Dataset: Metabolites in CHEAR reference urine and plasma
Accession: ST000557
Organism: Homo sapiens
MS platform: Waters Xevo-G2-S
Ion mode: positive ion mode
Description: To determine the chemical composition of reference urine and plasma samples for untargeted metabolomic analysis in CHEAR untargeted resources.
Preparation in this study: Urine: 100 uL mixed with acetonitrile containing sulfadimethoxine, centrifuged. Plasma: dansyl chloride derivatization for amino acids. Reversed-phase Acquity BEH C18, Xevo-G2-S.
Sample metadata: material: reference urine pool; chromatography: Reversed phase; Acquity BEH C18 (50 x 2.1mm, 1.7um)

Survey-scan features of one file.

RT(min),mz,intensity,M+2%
6.98,295.462,2.1e5,-
6.98,295.685,1.7e5,-
6.98,296.128,1.3e5,-
6.98,295.730,1.2e5,-
6.98,296.301,8.9e4,-
6.98,366.139,1.3e4,-
6.98,235.035,8.0e3,-
6.98,183.037,2.1e3,-
6.98,652.033,1.3e3,-
6.99,651.056,1.4e4,40
6.99,376.240,4.2e3,-
6.99,653.091,1.3e3,-
6.99,257.126,7.6e2,-
7.01,342.218,5.0e3,-
7.03,284.212,1.3e5,1
7.03,284.428,2.5e4,-
7.03,284.644,1.3e3,-
7.03,144.071,7.3e2,-
7.06,365.134,1.2e6,-
7.06,365.380,6.5e5,-
7.06,365.624,3.4e5,-
7.06,366.133,2.8e5,-
7.06,366.315,2.1e5,-
7.06,366.069,1.9e5,-
7.06,365.572,1.9e5,-
7.06,366.565,1.5e5,-
7.06,365.840,1.4e5,-
7.06,365.819,1.3e5,-
7.06,365.868,9.7e4,-
7.06,366.809,9.3e4,-
7.06,366.376,7.9e4,-
7.06,367.053,3.9e4,-
7.06,367.298,1.6e4,-
7.06,118.154,7.6e3,-
7.06,105.166,9.8e2,-
7.06,143.064,7.9e2,-
7.08,367.141,6.2e3,-
7.08,164.029,1.3e3,-
7.09,163.076,7.3e5,-
7.09,163.240,3.7e5,-
